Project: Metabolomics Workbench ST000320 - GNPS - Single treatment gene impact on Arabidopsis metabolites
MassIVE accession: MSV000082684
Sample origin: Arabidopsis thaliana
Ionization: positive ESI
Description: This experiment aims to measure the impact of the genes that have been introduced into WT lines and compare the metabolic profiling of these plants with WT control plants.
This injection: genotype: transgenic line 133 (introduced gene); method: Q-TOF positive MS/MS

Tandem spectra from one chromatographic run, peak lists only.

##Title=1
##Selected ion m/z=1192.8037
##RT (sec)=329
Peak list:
203.1250(2)
259.1695(100)
259.3002(2)
259.7816(1)
751.8698(1)
783.3225(2)
785.4424(2)
787.4794(2)
801.4264(2)
839.4343(1)
841.5443(1)
843.5450(2)
895.4594(2)
897.5847(4)
951.5209(2)
989.5901(1)
1007.5739(15)
1008.5989(2)
1045.6344(4)
1063.6537(14)
1064.6670(1)
1101.6882(2)
1119.7068(10)
1120.7305(1)
1175.7737(3)
1192.7950(8)

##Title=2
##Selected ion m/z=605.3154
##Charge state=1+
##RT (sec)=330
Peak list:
43.0576(18)
57.0698(95)
64.9752(24)
67.0521(11)
67.0845(15)
95.0797(14)
104.0629(18)
111.1127(25)
121.1053(14)
135.0183(14)
147.1113(15)
149.1313(20)
213.1563(18)
215.1417(100)
215.2113(18)
216.9235(19)
223.0474(57)
271.2029(76)
279.1119(81)
280.1200(16)
293.2969(20)
297.1284(27)
335.1655(48)
361.0856(49)
399.1363(38)
437.1269(28)
530.8132(16)
605.3071(100)

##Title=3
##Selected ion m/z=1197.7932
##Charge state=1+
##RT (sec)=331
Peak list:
563.2401(42)
564.2324(44)
565.2327(50)
620.2974(41)
621.2880(34)
675.3621(29)
676.3577(55)
677.3597(45)
729.2894(36)
730.2922(82)
731.2949(73)
731.4122(47)
732.4213(51)
733.4257(85)
734.4205(24)
786.3604(90)
787.3547(77)
789.4797(34)
842.4213(58)
843.4203(79)
844.4276(32)
844.5372(24)
898.4852(26)
899.4797(100)
900.4818(25)
900.6039(23)
901.6041(42)
955.5463(35)

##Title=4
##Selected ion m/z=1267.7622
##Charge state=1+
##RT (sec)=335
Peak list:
88.0794(8)
170.8571(4)
217.0528(21)
218.8705(5)
338.7910(6)
351.7908(5)
359.7213(5)
384.7308(4)
431.9163(4)
486.5169(4)
490.2435(6)
533.0159(4)
534.3527(4)
648.5267(8)
667.2083(5)
675.4520(4)
677.0064(6)
688.9542(5)
715.8809(9)
879.5715(5)
909.0217(4)
924.1811(4)
946.2054(7)
948.3928(7)
986.7051(7)
1131.1923(4)
1166.1145(6)
1199.7666(100)

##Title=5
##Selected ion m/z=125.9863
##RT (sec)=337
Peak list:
45.0596(65)
60.0441(65)
69.0703(63)
115.0577(100)
120.0269(74)

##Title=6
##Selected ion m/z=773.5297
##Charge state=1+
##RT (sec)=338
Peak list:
44.9587(1)
95.0830(1)
109.1014(2)
195.0022(100)
195.1578(1)
195.1907(1)
208.7968(1)
507.3613(1)
579.3361(1)
579.5300(17)
601.4576(1)
601.5209(6)
628.5554(1)
662.5999(2)
773.5336(71)

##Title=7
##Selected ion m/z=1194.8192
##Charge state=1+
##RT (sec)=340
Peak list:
219.1668(3)
259.1732(2)
520.0833(2)
557.9223(1)
563.2311(4)
563.2751(2)
619.2892(5)
637.2834(2)
676.9610(1)
705.1812(2)
729.2934(4)
730.3662(1)
731.4083(13)
731.4907(2)
732.2601(2)
732.4140(2)
785.3636(2)
786.3521(2)
787.4570(4)
811.7022(3)
841.4064(8)
841.5087(1)
896.3247(2)
897.4604(7)
953.5384(6)
990.3882(2)
1005.8431(2)
1194.8208(100)

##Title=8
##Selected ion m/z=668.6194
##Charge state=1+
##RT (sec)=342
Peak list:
120.0245(4)
128.0027(2)
169.9123(3)
223.1554(3)
229.8476(3)
238.0498(2)
246.1110(3)
263.0454(2)
283.2605(46)
284.0632(3)
286.2267(4)
299.2299(3)
311.2891(84)
315.0322(3)
499.7318(3)
513.6926(3)
519.7411(6)
627.2614(3)
638.6469(3)
640.2536(3)
644.0703(3)
645.9545(5)
647.2875(4)
666.0822(5)
668.6123(100)

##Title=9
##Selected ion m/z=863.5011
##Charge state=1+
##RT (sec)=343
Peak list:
111.9560(8)
143.1396(6)
217.9087(7)
305.2284(7)
313.3742(5)
391.0805(12)
413.9610(13)
421.2037(6)
439.7070(6)
448.9969(6)
490.5904(19)
504.2889(6)
576.1952(6)
617.4325(5)
633.2748(12)
642.6442(6)
643.5200(5)
653.3049(5)
688.3654(6)
691.1581(6)
693.0621(6)
707.1506(9)
767.9939(11)
780.8953(9)
795.5083(100)
796.5176(13)
797.4532(12)
845.3962(10)

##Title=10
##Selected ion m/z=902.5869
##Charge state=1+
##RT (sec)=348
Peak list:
59.0473(3)
91.0636(5)
94.9129(3)
126.9003(3)
181.1221(12)
262.8934(5)
271.0720(3)
312.9464(3)
525.6109(3)
578.0870(3)
598.6636(3)
606.1072(4)
651.5300(8)
651.5746(7)
695.5889(3)
738.2939(3)
748.6142(5)
775.5661(3)
814.8628(3)
834.5968(100)
834.7408(8)
835.5788(20)
835.7031(4)
835.9351(4)
840.3259(6)
867.6855(3)
871.1745(4)
885.5764(3)

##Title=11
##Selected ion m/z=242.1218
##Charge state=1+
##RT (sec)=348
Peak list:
83.9356(9)
86.0166(10)
106.0651(100)
108.8470(33)
137.0542(15)
137.0944(11)
207.2034(9)
215.0735(23)
235.9134(12)

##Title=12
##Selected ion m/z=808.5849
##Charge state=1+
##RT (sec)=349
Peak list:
44.9203(5)
91.0571(5)
146.9792(13)
147.8867(4)
218.2136(4)
232.2198(5)
264.2947(7)
269.8059(4)
300.3543(4)
336.1222(4)
338.7771(5)
357.2314(4)
377.2746(4)
472.5447(4)
514.8101(12)
535.0568(4)
603.5366(10)
625.1026(9)
625.5053(14)
683.9599(4)
703.5052(5)
707.4106(5)
728.1078(4)
749.5117(25)
750.5234(13)
752.5187(5)
781.3417(4)
808.5756(100)

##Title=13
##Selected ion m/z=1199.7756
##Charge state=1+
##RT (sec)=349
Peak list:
97.9913(4)
114.8732(6)
243.0841(4)
261.8176(4)
302.7782(4)
309.1070(5)
362.7624(4)
370.6986(4)
422.8079(8)
438.4928(4)
494.1375(4)
542.4718(5)
557.0051(6)
573.6342(4)
575.0438(5)
582.1353(4)
599.8442(6)
726.7601(4)
762.1770(4)
862.5342(4)
864.7961(4)
901.3887(4)
905.0324(4)
1002.4403(4)
1020.5638(4)
1081.2020(4)
1133.6478(5)
1199.7762(100)

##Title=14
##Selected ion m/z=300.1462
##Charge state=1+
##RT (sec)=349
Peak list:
77.9659(5)
94.8672(5)
98.0729(11)
103.9422(4)
106.0673(27)
121.0940(6)
133.0887(5)
136.1770(11)
155.0388(5)
183.9646(18)
184.1129(5)
186.7959(5)
188.0552(6)
188.9645(5)
219.0634(7)
236.0986(11)
252.0921(24)
264.1339(4)
270.0226(5)
296.2372(5)
300.1429(100)

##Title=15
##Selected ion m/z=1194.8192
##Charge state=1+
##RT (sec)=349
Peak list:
85.0058(35)
109.1471(38)
117.0883(37)
132.8925(31)
155.1174(38)
193.7883(47)
236.8645(88)
280.2359(32)
307.6854(38)
525.4497(35)
531.5284(32)
718.7519(52)
731.4248(100)
731.4774(64)
746.7133(41)
786.3584(41)
787.4863(44)
797.6414(32)
842.4561(90)
897.5023(83)
917.7260(38)
953.5292(53)
979.1360(36)
989.1762(33)
1043.6652(35)
1060.8816(41)
1125.3091(62)
1159.1476(35)

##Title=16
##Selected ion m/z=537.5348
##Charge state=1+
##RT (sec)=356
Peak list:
44.0519(5)
123.0731(2)
149.1347(10)
253.2896(3)
254.2542(29)
271.2713(4)
281.2978(33)
282.2786(100)
282.7764(3)
282.8478(2)
299.3005(30)
309.3248(15)
310.3090(19)
327.3326(3)
464.1289(2)
468.1040(3)
504.0033(3)

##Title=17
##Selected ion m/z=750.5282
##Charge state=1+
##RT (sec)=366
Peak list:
45.0125(8)
88.0804(100)
157.9845(7)
167.8147(8)
181.2210(9)
198.8340(7)
205.7698(7)
254.8172(8)
267.1227(8)
306.8092(8)
359.8430(7)
410.9393(7)
431.1749(10)
500.0146(7)
513.8004(10)
532.8657(8)
540.4490(7)
551.3365(28)
558.3425(7)
607.3826(28)
646.7289(14)
648.9365(7)
663.4589(13)
665.0150(10)
673.6038(7)
718.9601(7)
726.7280(7)

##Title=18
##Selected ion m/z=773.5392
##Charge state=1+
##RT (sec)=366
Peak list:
56.9467(8)
96.0663(34)
110.1231(21)
111.0907(100)
111.1432(6)
161.9000(8)
170.8944(8)
173.8596(6)
193.0363(6)
233.1099(8)
269.9654(7)
289.9137(7)
364.4099(7)
380.1876(12)
405.0845(7)
437.3516(7)
458.6549(8)
523.0333(7)
527.1268(14)
532.2295(7)
613.8956(7)
626.8716(8)
659.4683(8)
704.0374(7)
713.9018(7)
730.4323(6)
731.9338(10)
735.5402(9)

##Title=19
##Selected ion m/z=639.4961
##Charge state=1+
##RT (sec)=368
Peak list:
57.0117(33)
83.0836(63)
89.0573(100)
102.0470(29)
155.0525(29)
174.7985(29)
178.9545(32)
205.0206(37)
237.2528(32)
251.2646(37)
293.7896(32)
331.9534(29)
348.8684(33)
373.9782(34)
392.1556(34)
447.7827(70)
481.8662(32)
538.6372(37)
542.8158(40)
552.9531(40)
587.3193(32)

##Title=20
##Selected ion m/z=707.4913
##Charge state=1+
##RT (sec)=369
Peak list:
45.0461(100)
65.9499(7)
150.8187(7)
226.8499(8)
229.9644(7)
265.1860(8)
269.1824(10)
289.3076(12)
336.8903(8)
362.8542(8)
370.8016(13)
378.9488(8)
482.3456(9)
492.6560(8)
512.8119(7)
516.2371(8)
551.0300(8)
551.3231(17)
560.0826(9)
560.4748(22)
561.0458(7)
581.6816(10)
602.6891(8)
621.4943(8)
663.2805(7)
663.4506(17)
667.2239(17)
670.5663(14)

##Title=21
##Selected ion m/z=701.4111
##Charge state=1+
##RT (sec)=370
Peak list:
44.0086(29)
95.1192(27)
103.0768(56)
130.9179(24)
147.9167(21)
215.1190(21)
261.0932(27)
275.7061(22)
307.2596(25)
319.0466(32)
331.4050(23)
364.8163(28)
381.9746(22)
414.8753(41)
422.4300(20)
443.2336(24)
455.0458(26)
461.7812(100)
479.8139(22)
519.5137(35)
524.2315(31)
539.1427(29)
557.3527(24)
562.6931(21)
602.5208(22)
638.8069(22)
660.5884(21)
680.2525(22)

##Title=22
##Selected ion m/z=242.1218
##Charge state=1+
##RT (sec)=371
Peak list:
54.0296(3)
59.0470(6)
66.0169(3)
78.9140(2)
79.0911(3)
91.0517(3)
91.0709(3)
91.0956(4)
106.0666(100)
119.0667(6)
139.1795(3)
154.0668(16)
156.9377(2)
159.1568(4)
180.8493(3)
186.0551(5)
189.1388(3)
196.0793(3)
224.1420(3)
229.9843(3)

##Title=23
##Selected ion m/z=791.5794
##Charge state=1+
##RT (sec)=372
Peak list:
59.0653(6)
101.9137(6)
123.9348(4)
130.1087(5)
131.9050(4)
184.0691(10)
235.8047(4)
254.2603(5)
261.1900(4)
292.2186(22)
374.0018(6)
375.2784(6)
430.7814(4)
455.4116(6)
469.4940(4)
473.5345(4)
491.6750(4)
499.4378(20)
516.9836(11)
555.8875(4)
584.5250(4)
620.2444(4)
695.3622(11)
728.4315(4)
737.2637(4)
791.5747(100)

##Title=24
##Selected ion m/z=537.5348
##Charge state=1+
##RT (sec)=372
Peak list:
40.9725(7)
50.9067(11)
64.9819(34)
141.0690(12)
175.8940(5)
176.1531(8)
186.0857(5)
199.9930(7)
209.1288(8)
221.0648(9)
253.2578(15)
254.8868(7)
271.2934(9)
271.3356(10)
281.3029(22)
282.2734(100)
296.1361(6)
297.7312(8)
299.3020(61)
299.3617(13)
400.8233(17)
400.9374(8)
439.6848(10)
448.7036(7)
451.3844(5)
456.4136(7)
507.9187(6)
533.2639(6)

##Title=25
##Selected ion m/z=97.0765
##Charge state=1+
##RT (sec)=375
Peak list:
56.0509(100)
97.0804(77)

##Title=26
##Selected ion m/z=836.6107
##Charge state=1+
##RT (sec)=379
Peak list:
93.9739(3)
146.9809(34)
170.0020(3)
199.1652(4)
289.3270(3)
293.2752(10)
326.0739(6)
334.2177(4)
348.3995(3)
350.0488(4)
432.4994(4)
498.9739(4)
510.1367(3)
532.3977(7)
555.1703(3)
612.8274(3)
631.5401(10)
639.9384(3)
653.5317(11)
758.3097(3)
765.7780(3)
777.5374(25)
777.6047(16)
778.5467(3)
780.3520(7)
795.8557(4)
800.6422(7)
836.6177(100)

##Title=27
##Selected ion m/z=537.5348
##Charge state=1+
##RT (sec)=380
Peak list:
53.0199(6)
57.0815(6)
219.1557(5)
228.2446(6)
245.7679(5)
254.2520(58)
256.9093(5)
271.2788(6)
281.2959(100)
282.2760(62)
282.3548(5)
291.7942(5)
297.0672(5)
299.3062(76)
299.3463(28)
479.9638(5)
519.5505(9)
537.5423(11)

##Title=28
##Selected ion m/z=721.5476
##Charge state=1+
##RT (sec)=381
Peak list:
42.0350(1)
57.0710(3)
59.0608(23)
81.0679(2)
83.0905(1)
95.0839(6)
95.1021(2)
96.0907(2)
296.2993(2)
297.2940(1)
327.2741(2)
579.5349(21)
580.5384(100)
580.7449(3)
581.4020(1)
581.5307(4)
581.8348(1)
686.9309(1)
721.5496(1)

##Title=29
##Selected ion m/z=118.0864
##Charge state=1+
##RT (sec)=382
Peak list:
44.8547(11)
58.0646(100)
58.0936(16)
64.6417(6)
67.6314(7)
81.0851(6)
88.3692(6)
93.2734(6)
96.8306(7)

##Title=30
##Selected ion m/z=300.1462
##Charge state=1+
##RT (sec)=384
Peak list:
79.0551(11)
80.0518(7)
90.9719(10)
106.0628(27)
126.8811(6)
133.9353(13)
137.0543(6)
142.8848(5)
168.9495(27)
180.9813(6)
209.8610(8)
234.1581(6)
243.2451(5)
249.7925(5)
252.8336(5)
266.1617(5)
282.1399(16)
300.1472(100)

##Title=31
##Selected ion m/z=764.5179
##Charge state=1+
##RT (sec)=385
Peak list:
66.8874(6)
108.9192(6)
264.1256(4)
293.8115(6)
306.0657(4)
320.1924(6)
323.7276(10)
373.6880(13)
383.0418(7)
404.1907(6)
410.1191(5)
441.3249(10)
442.7982(5)
442.8859(6)
470.3359(5)
494.2637(12)
494.3283(7)
579.5092(10)
600.4332(4)
665.2686(7)
669.5684(5)
695.6647(6)
720.8017(5)
746.6203(6)
757.7755(8)
757.8203(6)
759.1578(5)
764.5179(100)

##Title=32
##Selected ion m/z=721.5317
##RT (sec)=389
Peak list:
42.0350(7)
59.0611(100)
95.0938(2)
97.1048(5)
126.1326(3)
171.9704(2)
204.9620(5)
297.3018(11)
310.2951(3)
328.2983(10)
331.9033(5)
334.0714(2)
388.4230(3)
388.9779(3)
421.5097(2)
442.9648(2)
443.3123(2)
450.3485(4)
523.7829(5)
545.2831(7)
551.3212(2)
568.5416(3)
579.5262(20)
580.5405(46)
580.6862(3)
598.7907(2)
611.0957(3)
704.0532(2)

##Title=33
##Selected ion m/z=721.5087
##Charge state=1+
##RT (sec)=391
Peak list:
59.0614(100)
59.9196(2)
83.0924(7)
111.1126(4)
172.9509(2)
253.2356(7)
267.9311(3)
295.3674(2)
380.9407(2)
395.2682(4)
463.6711(2)
500.7216(2)
502.4068(2)
527.7375(4)
579.5156(8)
580.5281(36)
581.9187(2)
663.4480(3)
669.6272(5)
669.7025(3)
677.4395(2)
688.1985(3)
688.9243(2)

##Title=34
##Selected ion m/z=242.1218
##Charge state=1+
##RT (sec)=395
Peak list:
45.0422(40)
57.8959(10)
71.0893(7)
81.9720(6)
83.0824(6)
86.9536(7)
94.1298(6)
96.1241(6)
96.8690(8)
106.0648(100)
106.1166(9)
112.0584(6)
130.9491(6)
131.8722(7)
153.8112(6)
163.1377(7)
164.1959(6)
182.0562(12)
198.0846(9)

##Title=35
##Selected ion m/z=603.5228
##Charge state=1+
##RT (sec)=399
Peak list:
121.0171(10)
123.0533(23)
123.8901(10)
135.9128(13)
207.2115(10)
219.2243(10)
240.0304(11)
245.3096(10)
249.2595(37)
310.9781(10)
325.0928(11)
330.9159(22)
340.8334(24)
352.7834(13)
383.9868(11)
390.8943(11)
424.0745(11)
441.8034(32)
445.3283(26)
462.4792(11)
510.1738(21)
561.7980(21)
603.5270(100)

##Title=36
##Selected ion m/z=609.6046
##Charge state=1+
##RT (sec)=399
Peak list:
41.0277(6)
70.9496(4)
121.9995(3)
137.0968(8)
137.1336(15)
153.8677(4)
281.2984(34)
282.2650(14)
282.3070(12)
283.2527(8)
299.3013(27)
299.3555(7)
309.3198(21)
310.3081(34)
325.0517(15)
327.3280(35)
333.3117(9)
363.0931(6)
394.4568(4)
503.5654(4)
532.9844(5)
538.9372(4)
565.5630(100)
565.7120(4)
566.0632(5)
566.2408(5)
566.5015(7)
588.9775(4)

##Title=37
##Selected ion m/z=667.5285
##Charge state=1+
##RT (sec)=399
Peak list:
50.9583(4)
108.9670(5)
124.0742(26)
146.0812(4)
230.1140(4)
254.9940(6)
261.1206(4)
270.3053(4)
286.7925(4)
311.3013(18)
311.3432(5)
341.9277(4)
387.2922(12)
392.7396(4)
393.3015(5)
434.2098(6)
446.8926(4)
483.3428(4)
498.8841(4)
534.5839(5)
570.8026(5)
579.9507(7)
635.7323(5)
667.5350(100)

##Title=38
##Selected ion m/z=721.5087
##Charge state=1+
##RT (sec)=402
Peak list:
59.0623(100)
141.0300(4)
201.8015(4)
223.0251(5)
233.2446(4)
293.7833(4)
299.2996(18)
299.7263(3)
328.7764(7)
330.9142(6)
345.8476(4)
375.3239(5)
419.8833(4)
420.0942(4)
437.2920(12)
471.2273(16)
485.5805(3)
524.6400(4)
527.9707(4)
552.3156(16)
588.7960(3)
628.6127(4)
641.9361(3)
656.3313(4)
669.4336(4)
669.9170(4)
713.8857(3)

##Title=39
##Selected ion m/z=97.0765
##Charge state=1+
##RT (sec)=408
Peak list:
54.9832(5)
56.0514(100)
91.9303(4)

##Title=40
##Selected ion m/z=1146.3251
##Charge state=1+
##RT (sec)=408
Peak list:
76.9396(8)
106.0190(7)
109.1057(7)
197.1769(6)
221.0904(35)
281.0526(37)
338.9296(7)
341.0177(6)
342.7881(6)
355.0720(57)
371.0970(100)
396.4797(6)
415.0238(9)
429.0900(46)
429.2917(6)
445.1237(21)
446.1295(18)
489.0302(11)
503.1087(8)
519.1401(17)
818.9347(6)
873.7162(10)
921.3306(5)
1029.8141(30)
1029.9368(8)
1040.5306(6)
1111.3258(14)
1114.8124(6)

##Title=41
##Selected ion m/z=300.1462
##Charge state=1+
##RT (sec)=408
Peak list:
66.9850(4)
80.1002(4)
93.0636(16)
93.1182(3)
102.0818(4)
103.0528(4)
105.1101(3)
106.0677(59)
123.0008(3)
129.9006(4)
133.0954(3)
151.9436(4)
182.9518(4)
210.1900(6)
270.0912(8)
282.1414(10)
282.2293(4)
300.1423(100)

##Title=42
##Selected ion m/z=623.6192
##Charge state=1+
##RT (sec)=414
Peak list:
53.0090(6)
59.0607(100)
76.0256(5)
163.1745(5)
213.7477(6)
244.2464(6)
253.1532(5)
274.7530(8)
295.9204(7)
307.0806(8)
310.3111(7)
331.9956(7)
392.2832(15)
392.3386(6)
423.2505(6)
423.4218(7)
498.1667(8)
526.0194(5)
535.0024(5)
576.2640(5)
583.4516(6)

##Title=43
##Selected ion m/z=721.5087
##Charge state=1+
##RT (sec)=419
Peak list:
51.0280(10)
59.0606(100)
82.0450(12)
106.8904(10)
145.1318(10)
201.2222(11)
229.0443(10)
285.2872(10)
286.9486(19)
317.0040(11)
319.1348(11)
326.0261(13)
402.3223(12)
415.7394(11)
423.7423(41)
434.6570(19)
441.1068(12)
478.3810(13)
511.1122(14)
564.5358(10)
580.5405(57)
597.4142(10)
602.4085(11)
634.8649(10)
709.0130(15)
712.1235(14)
716.2209(14)

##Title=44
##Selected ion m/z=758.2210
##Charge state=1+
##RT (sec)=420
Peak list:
80.0338(8)
207.0519(9)
218.1114(9)
221.0923(17)
221.1198(13)
224.0900(9)
235.0200(8)
244.1682(11)
264.8112(9)
281.0545(60)
295.0972(16)
341.0036(10)
349.7984(9)
355.8963(12)
361.8489(8)
362.8658(12)
415.0570(54)
429.0833(100)
429.1776(11)
430.0818(34)
483.3307(12)
502.7159(9)
503.1024(38)
504.1024(37)
563.0462(20)
565.4600(12)
568.8290(9)
694.0085(13)

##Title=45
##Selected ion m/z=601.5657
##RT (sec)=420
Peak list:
57.0720(12)
57.0874(3)
85.9937(3)
89.0627(19)
133.0839(8)
137.1217(4)
175.0988(3)
177.1264(3)
177.1915(3)
237.0604(5)
245.2579(5)
245.9233(3)
272.9277(3)
327.1992(4)
327.2916(3)
330.2398(3)
403.9020(3)
423.8004(4)
471.8951(3)
500.7345(3)
547.1746(6)
548.3714(4)
551.5764(3)
595.9690(8)
601.5693(100)

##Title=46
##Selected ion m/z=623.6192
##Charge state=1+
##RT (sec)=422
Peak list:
59.0618(100)
67.0522(10)
67.0716(5)
89.0575(27)
109.0995(17)
111.8827(4)
127.9124(4)
146.1097(5)
198.8803(6)
207.8110(7)
243.8374(4)
253.0345(5)
259.8236(4)
275.1410(4)
339.9893(4)
351.9427(4)
368.2471(10)
421.0271(4)
429.8975(4)
440.1064(4)
452.9005(5)
474.6576(4)
485.5188(4)
501.8672(4)
502.2504(6)
544.2706(5)
545.8735(6)
562.7228(4)

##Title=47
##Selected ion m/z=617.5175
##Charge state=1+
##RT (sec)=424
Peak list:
59.0608(42)
60.9096(6)
100.1185(6)
186.1091(6)
219.0200(6)
223.8664(6)
243.0657(6)
258.2326(7)
266.9386(8)
304.9605(6)
317.6587(8)
333.8946(6)
349.0170(6)
359.3946(17)
361.2715(38)
393.2036(6)
404.9406(7)
462.6693(6)
466.4956(8)
548.2362(6)
572.7542(6)
593.7822(7)
595.8290(6)
617.5231(100)

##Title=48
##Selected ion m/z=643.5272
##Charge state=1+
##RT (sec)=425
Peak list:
82.9430(2)
139.9132(3)
151.0166(2)
170.8344(2)
176.1966(3)
190.1426(3)
203.9038(2)
226.8933(3)
228.2868(3)
281.0437(2)
286.7055(5)
310.8762(11)
321.0563(3)
336.1811(3)
410.3344(2)
412.2791(7)
429.9241(3)
451.0830(10)
453.5539(3)
457.9131(4)
484.3044(2)
484.7969(3)
568.2404(3)
570.9518(3)
608.1291(3)
622.7803(2)
643.5286(100)

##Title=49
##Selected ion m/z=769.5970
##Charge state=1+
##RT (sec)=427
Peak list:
45.0445(13)
45.0601(4)
52.0825(3)
81.0717(8)
81.0905(6)
105.0338(4)
195.0949(6)
219.7774(4)
280.6882(4)
284.2595(3)
307.1713(5)
321.7112(5)
322.9167(5)
382.0070(3)
409.7411(5)
447.8517(6)
490.8098(4)
513.3521(7)
535.6539(5)
588.5122(5)
588.5721(3)
648.4440(3)
737.4202(7)
737.5916(4)
749.9828(3)
769.5898(100)

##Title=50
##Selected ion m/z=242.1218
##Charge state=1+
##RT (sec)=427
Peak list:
79.0566(15)
106.0630(100)
114.0189(7)
131.9852(12)
132.0128(10)
134.0913(13)
178.0665(35)
187.1059(8)
200.0883(10)
200.1179(8)
214.0941(23)
237.0952(8)

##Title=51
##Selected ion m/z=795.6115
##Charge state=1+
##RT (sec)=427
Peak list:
46.0475(3)
91.0789(2)
132.1411(6)
152.9472(3)
159.0990(4)
195.8045(3)
216.2237(3)
225.1533(3)
243.2083(8)
270.9673(3)
275.1719(4)
290.3527(3)
293.3120(6)
306.1955(3)
331.0232(2)
442.9081(6)
448.8014(3)
513.3486(5)
515.4291(2)
523.8597(6)
540.8778(3)
542.9102(4)
551.5026(21)
606.8015(3)
623.4750(4)
670.6836(2)
773.2366(3)
795.6051(100)
